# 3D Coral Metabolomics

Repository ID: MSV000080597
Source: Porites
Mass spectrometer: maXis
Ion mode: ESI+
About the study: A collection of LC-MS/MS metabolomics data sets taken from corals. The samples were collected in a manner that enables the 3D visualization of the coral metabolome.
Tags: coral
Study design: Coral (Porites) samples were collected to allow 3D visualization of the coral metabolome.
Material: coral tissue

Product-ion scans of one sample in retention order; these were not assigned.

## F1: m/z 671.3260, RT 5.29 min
strong (>30%): 671.323
medium (5-30%): 109.067 149.132 157.099 205.192 207.098 227.934 233.189 238.964 256.820 293.185 313.052 316.102 337.120 341.300 347.127 362.909 392.251 397.077 398.850 440.187 440.834 461.945 491.701 543.211 552.035 564.935 631.742

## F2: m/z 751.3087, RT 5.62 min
strong (>30%): 437.193
medium (5-30%): 117.057 155.109 183.069 213.074 260.914 307.151 337.101 337.126 342.178 355.053 417.946 435.006 437.260 438.207 439.220 452.217 455.126 492.834 502.916 507.240 518.816 549.088 566.935 633.142 641.634 643.039 688.074

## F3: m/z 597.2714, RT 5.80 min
strong (>30%): 538.257 553.278 597.271
medium (5-30%): 118.077 121.066 190.943 200.046 202.062 271.843 322.653 341.913 354.813 385.080 444.766 466.231 494.265 539.263 552.264 554.289 579.257
weak (<5%): 145.106 177.091 224.103 272.027 337.109 495.261 507.155 538.329

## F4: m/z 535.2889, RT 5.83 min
strong (>30%): 535.286
medium (5-30%): 106.071 112.007 117.072 125.099 146.104 157.106 172.036 181.202 199.105 201.005 220.030 232.213 257.936 267.177 293.217 335.963 337.109 343.139 344.134 373.229 373.283 387.385 394.855 405.031 408.057 432.973 435.118

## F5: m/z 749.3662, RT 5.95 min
strong (>30%): 749.370
medium (5-30%): 104.109 178.058 184.073 211.094 217.115 270.240 288.943 301.177 326.948 411.013 413.233 418.783 422.134 435.163 453.266 469.180 480.228 543.192 570.994 587.099 587.326 592.119 599.168 616.324 661.579 681.763 713.155

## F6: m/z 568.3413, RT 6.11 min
strong (>30%): 184.075
medium (5-30%): 86.099 104.106 105.116 106.113 133.108 146.987 173.130 185.080 242.282 248.216 309.174 317.135 320.347 320.806 337.130 338.098 348.105 351.186 358.161 359.294 422.792 493.920 531.008 565.275 565.380 565.422 566.390

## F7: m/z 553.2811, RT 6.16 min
strong (>30%): 553.281
medium (5-30%): 80.951 98.095 135.119 152.000 162.093 187.003 203.025 227.017 231.970 235.068 242.285 251.146 314.094 325.275 338.902 358.165 362.310 421.245 435.259 438.258 445.273 447.003 451.225 479.253 480.259 494.271 537.255

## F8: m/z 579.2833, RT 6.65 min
strong (>30%): 301.141 302.146 353.266
medium (5-30%): 127.039 143.094 149.026 194.196 195.003 200.104 230.994 239.240 254.256 257.250 278.116 300.192 301.219 303.168 303.231 314.273 315.724 341.043 354.268 355.276 357.988 385.287 395.270 482.297 485.203

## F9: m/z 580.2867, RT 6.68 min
strong (>30%): 301.140 302.145 353.267
medium (5-30%): 149.016 159.085 193.114 207.227 219.140 231.008 241.117 245.072 249.003 273.166 297.161 301.201 303.230 341.044 352.992 354.272 355.279 392.228 397.246 423.192 455.032 463.274 473.037 481.349 525.256

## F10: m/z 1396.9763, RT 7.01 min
strong (>30%): 466.331
medium (5-30%): 467.333 468.338 488.302 931.657 932.647
weak (<5%): 933.636

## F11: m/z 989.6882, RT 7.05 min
strong (>30%): 524.371 525.374 546.354
medium (5-30%): 104.108 184.073 202.148 337.096 341.310 365.192 394.257 443.814 466.330 481.278 499.315 524.450 525.633 526.304 526.376 527.883 547.352 548.383 568.242 612.234 616.210 645.213 647.765 681.099 860.428

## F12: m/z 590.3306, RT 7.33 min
strong (>30%): 104.108 473.301 474.302 532.371
medium (5-30%): 86.095 177.057 177.110 191.114 221.060 232.070 236.073 258.281 287.209 297.134 379.220 380.234 429.276 445.290 451.254 459.328 507.276 521.260 531.351 532.442 533.384 533.452 535.396 588.232

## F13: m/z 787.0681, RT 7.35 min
strong (>30%): 532.373
medium (5-30%): 104.052 104.105 473.298 473.371 533.378 534.393 606.309 646.300
weak (<5%): 180.838 226.972 265.118 291.263 331.120 387.205 397.242 415.273 441.189 474.304 510.395 511.400 530.358 532.267 549.354 592.322 670.286 784.058 784.571

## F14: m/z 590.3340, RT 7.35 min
strong (>30%): 473.303 532.376
medium (5-30%): 86.099 104.111 117.070 140.072 213.141 240.057 261.026 281.095 286.311 299.170 321.187 345.185 417.264 419.228 443.870 463.476 473.378 474.303 475.300 513.226 524.519 533.381 534.380 587.220 588.247 588.551

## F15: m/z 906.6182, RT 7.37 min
strong (>30%): 532.375 533.381
medium (5-30%): 104.108 473.303 534.381

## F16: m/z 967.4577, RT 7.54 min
strong (>30%): 335.254 337.104
medium (5-30%): 112.969 181.949 196.909 271.113 329.801 337.160 337.262 338.110 339.114 341.161 341.300 398.207 399.255 417.045 450.798 469.982 471.928 532.382 595.321 605.986 643.156 651.176 653.354 699.237 733.983 803.126

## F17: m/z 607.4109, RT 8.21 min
strong (>30%): 607.413
medium (5-30%): 515.345
weak (<5%): 101.051 147.052 168.036 175.116 177.105 181.028 197.074 217.015 217.106 250.184 259.164 283.265 324.201 336.204 345.182 357.293 376.240 411.317 461.314 468.295 481.171 489.078 513.790 516.356 557.223 565.115

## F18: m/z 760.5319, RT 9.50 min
strong (>30%): 760.531
medium (5-30%): 96.088 166.086 197.135 223.883 225.164 227.137 261.045 288.282 296.148 301.129 311.142 313.158 315.964 325.157 337.100 337.106 386.755 387.225 391.087 397.763 409.226 441.310 508.154 615.072 646.446 744.667 758.593

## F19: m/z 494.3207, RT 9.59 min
strong (>30%): 309.103 365.168
medium (5-30%): 149.135 170.192 176.148 179.110 212.211 233.028 253.045 269.088 276.346 288.937 337.096 347.339 358.301 363.815 366.171 366.212 369.315 380.899 421.240 430.025 444.813 457.364 461.412 477.278 492.556 494.319

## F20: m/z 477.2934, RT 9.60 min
strong (>30%): 80.950 98.103 103.057 117.053 131.083 153.049 162.970 164.929 167.015 181.124 183.088 185.891 198.219 213.011 225.090 233.032 251.046 253.040 256.295 258.167 270.316 284.297 311.146 345.149 347.220 419.236 475.290 477.298

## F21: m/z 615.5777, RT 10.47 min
strong (>30%): 615.581
medium (5-30%): 87.951 107.089 133.086 137.051 156.089 158.965 163.003 175.036 176.069 184.889 196.042 244.152 252.973 253.139 281.141 282.994 306.131 308.856 308.996 321.137 360.071 371.159 374.935 395.265 415.195 449.254 613.096

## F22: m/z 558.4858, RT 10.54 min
strong (>30%): 558.484
medium (5-30%): 90.977 105.005 137.032 160.035 162.996 167.045 172.148 193.985 209.083 216.919 222.146 235.136 295.147 298.974 300.181 300.295 303.206 309.168 318.311 325.099 339.173 352.424 354.207 360.308 479.249 491.163
weak (<5%): 96.923

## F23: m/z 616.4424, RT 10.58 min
strong (>30%): 558.482
medium (5-30%): 109.118 131.069 151.080 155.092 177.093 188.026 199.146 213.013 225.886 226.953 246.196 276.038 281.174 283.264 338.181 369.118 375.316 455.341 463.321 489.397 538.393 557.814 559.484 559.553 560.494 573.366
weak (<5%): 124.082

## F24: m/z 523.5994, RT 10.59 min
strong (>30%): 523.598
medium (5-30%): 115.967 121.102 122.032 125.072 133.086 168.036 175.154 177.096 187.109 188.921 218.091 221.163 226.946 232.940 251.032 268.295 269.299 303.988 307.160 311.148 317.081 355.179 408.265 486.455 514.405 520.582 521.503

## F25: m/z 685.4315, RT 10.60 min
strong (>30%): 558.484 559.489
medium (5-30%): 78.009 128.954 134.017 175.007 206.156 221.083 223.885 224.064 255.166 291.215 295.149 313.182 313.249 356.131 389.246 410.860 411.235 419.344 503.410 514.491 550.583 559.565 560.482 562.319 683.409 685.430

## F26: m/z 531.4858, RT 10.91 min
strong (>30%): 531.485
medium (5-30%): 53.906 81.070 135.003 155.964 179.100 184.983 186.992 189.033 195.978 198.860 212.929 216.924 218.111 218.930 219.060 226.005 227.199 232.064 255.150 256.827 265.068 269.031 272.961 347.030 414.251 463.171 472.121

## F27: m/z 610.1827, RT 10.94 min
strong (>30%): 239.093 285.010 299.061 355.069 356.069
medium (5-30%): 149.046 167.055 221.085 225.042 227.052 240.097 241.091 267.000 268.973 281.051 286.012 300.061 327.976 344.975 357.067 400.978 401.989 415.037 416.033 418.995 419.990 561.423 607.465

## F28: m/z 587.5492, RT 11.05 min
strong (>30%): 587.551
medium (5-30%): 70.022 87.977 130.153 141.076 147.013 158.965 176.066 187.975 189.034 195.136 205.084 214.233 233.022 245.150 245.218 255.239 313.116 323.192 325.157 327.175 347.201 472.044 525.348 545.967 585.348 585.484 585.521

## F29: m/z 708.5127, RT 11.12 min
strong (>30%): 495.268 551.330 552.338 553.336 607.391 608.395 663.454 664.461
medium (5-30%): 96.918 123.042 141.092 175.134 177.089 282.824 317.961 374.229 413.307 439.205 489.589 496.270 551.577 607.470 609.391 609.425 664.401 664.561 705.474 706.538

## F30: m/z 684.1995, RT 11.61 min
strong (>30%): 239.092 355.067 359.026 360.026 429.084 430.083
medium (5-30%): 149.046 153.088 167.009 201.159 203.024 221.084 222.086 226.042 233.022 263.904 295.101 299.062 300.061 311.294 341.018 356.068 357.080 361.029 362.033 373.076 419.994 431.081

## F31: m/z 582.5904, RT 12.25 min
strong (>30%): 282.278 299.301
medium (5-30%): 75.873 80.949 106.951 121.098 124.085 140.900 147.011 176.062 195.110 204.967 226.953 234.033 254.246 271.990 281.297 283.283 310.297 315.243 323.299 339.128 342.990 355.205 537.539 538.541 579.494 580.493

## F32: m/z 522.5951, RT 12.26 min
strong (>30%): 522.592
medium (5-30%): 87.975 104.010 120.986 135.004 147.013 178.950 196.864 219.829 226.947 229.949 232.749 234.937 240.290 250.000 254.985 265.217 269.035 271.096 277.148 279.201 287.071 327.145 341.221 365.157 371.153 376.931 478.526

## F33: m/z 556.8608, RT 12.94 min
strong (>30%): 90.982 123.042 125.075 157.102 158.966 163.962 216.921 218.927 226.953 233.027 257.085 284.170 290.942 293.875 301.341
medium (5-30%): 111.080 133.087 162.997 233.072 236.132 242.280 245.051 277.074 299.136 359.179 429.128 443.151 555.031

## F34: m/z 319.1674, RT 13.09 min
strong (>30%): 213.114 237.115 319.168
medium (5-30%): 106.073 107.058 124.085 130.029 175.861 178.111 193.064 204.023 208.087 212.146 214.118 215.101 215.122 219.135 220.083 238.108 239.088 249.109 262.142 263.153 276.088 277.141 278.142 290.124 302.137

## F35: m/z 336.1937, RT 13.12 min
strong (>30%): 124.089 254.137 296.149 336.194
medium (5-30%): 105.044 107.062 133.080 147.085 148.087 156.069 172.087 173.080 188.120 188.141 189.110 189.134 193.089 201.078 213.116 215.096 237.106 277.141 278.142 279.126 295.169 297.182 319.162 320.160
